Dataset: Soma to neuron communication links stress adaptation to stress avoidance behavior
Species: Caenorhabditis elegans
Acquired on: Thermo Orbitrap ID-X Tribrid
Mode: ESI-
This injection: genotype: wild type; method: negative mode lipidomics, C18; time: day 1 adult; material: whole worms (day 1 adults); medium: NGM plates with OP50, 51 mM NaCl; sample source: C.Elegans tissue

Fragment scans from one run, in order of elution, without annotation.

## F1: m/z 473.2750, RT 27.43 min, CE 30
59.014; 100
61.988; 46
64.487; 53
143.072; 47

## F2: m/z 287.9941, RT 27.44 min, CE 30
59.014; 100
203.973; 12
227.973; 18
258.111; 11

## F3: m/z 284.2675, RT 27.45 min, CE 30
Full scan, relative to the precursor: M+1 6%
59.014; 10
87.009; 8
121.030; 9
265.169; 9
284.268; 100

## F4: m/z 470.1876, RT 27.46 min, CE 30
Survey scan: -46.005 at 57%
51.006; 23
52.237; 26
61.988; 100
65.309; 27
67.652; 22
82.578; 24
88.761; 22
154.210; 25
332.626; 21
363.386; 28

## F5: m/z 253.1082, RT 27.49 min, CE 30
151.077; 28
151.905; 30
181.872; 28
209.155; 100

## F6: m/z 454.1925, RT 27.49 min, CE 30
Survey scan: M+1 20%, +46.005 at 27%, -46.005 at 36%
61.988; 100
235.837; 22
236.893; 23
451.295; 24

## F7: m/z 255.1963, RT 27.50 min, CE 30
255.163; 2
255.198; 10
255.232; 100
255.260; 2

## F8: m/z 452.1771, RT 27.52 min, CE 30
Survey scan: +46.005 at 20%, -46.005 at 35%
61.988; 100
74.073; 20
127.886; 24
304.682; 23

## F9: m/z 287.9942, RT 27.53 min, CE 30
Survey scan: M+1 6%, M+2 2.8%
59.014; 100
183.993; 10
203.975; 12

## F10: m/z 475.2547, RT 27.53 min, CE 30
59.014; 47
61.988; 37
113.999; 30
121.056; 33
217.004; 100

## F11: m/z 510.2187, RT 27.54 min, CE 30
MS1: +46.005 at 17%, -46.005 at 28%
56.057; 24
61.988; 100
166.049; 23
230.067; 30
231.836; 24
291.346; 26
378.972; 26
437.083; 30

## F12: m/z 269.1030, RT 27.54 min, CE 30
157.157; 100

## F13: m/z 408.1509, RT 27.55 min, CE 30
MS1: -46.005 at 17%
61.988; 100
113.913; 35
116.903; 31
166.015; 35

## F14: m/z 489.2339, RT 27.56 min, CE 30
59.014; 100
170.868; 45
405.131; 44
479.946; 44

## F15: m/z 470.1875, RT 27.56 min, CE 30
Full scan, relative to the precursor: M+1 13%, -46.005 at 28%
54.325; 20
61.988; 100
102.667; 22
300.420; 21
345.278; 23

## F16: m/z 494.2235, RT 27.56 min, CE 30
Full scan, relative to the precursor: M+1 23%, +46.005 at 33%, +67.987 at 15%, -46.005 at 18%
61.988; 100
98.757; 15
132.591; 16
243.584; 17
245.089; 15

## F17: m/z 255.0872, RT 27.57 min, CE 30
104.118; 100

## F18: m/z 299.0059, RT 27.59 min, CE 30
59.014; 16
87.009; 13
217.003; 100

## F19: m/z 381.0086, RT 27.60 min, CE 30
61.989; 39
110.766; 17
178.181; 21
217.003; 100

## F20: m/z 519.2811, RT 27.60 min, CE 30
61.988; 70
97.066; 83
158.976; 100
208.934; 69
225.108; 79
397.252; 82
515.140; 76

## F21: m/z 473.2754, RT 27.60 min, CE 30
59.014; 100
87.009; 55
227.107; 45
434.195; 44

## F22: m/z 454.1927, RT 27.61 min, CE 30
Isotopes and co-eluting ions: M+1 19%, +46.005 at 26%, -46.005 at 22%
61.988; 100
89.043; 20
96.942; 22
102.015; 29
218.005; 22
265.877; 20
323.296; 21

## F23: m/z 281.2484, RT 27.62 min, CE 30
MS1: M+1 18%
65.092; 1
101.565; 1
281.248; 100

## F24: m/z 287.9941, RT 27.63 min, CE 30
59.014; 100
99.045; 15
203.973; 15
243.815; 13

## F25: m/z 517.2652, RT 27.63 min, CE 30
61.988; 100
87.009; 73
99.045; 94
100.934; 83
189.848; 67
501.146; 78

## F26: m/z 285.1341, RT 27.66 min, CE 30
59.014; 100
285.134; 66

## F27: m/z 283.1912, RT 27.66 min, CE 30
201.026; 100
283.195; 68

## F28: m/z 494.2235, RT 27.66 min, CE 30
56.694; 26
58.462; 21
60.508; 22
61.989; 100
67.678; 23
69.208; 22
156.476; 21
168.496; 22

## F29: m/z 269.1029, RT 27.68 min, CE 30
226.838; 100

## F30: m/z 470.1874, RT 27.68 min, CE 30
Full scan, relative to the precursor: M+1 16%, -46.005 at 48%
57.064; 23
61.988; 100
62.986; 23
70.982; 24
70.987; 27
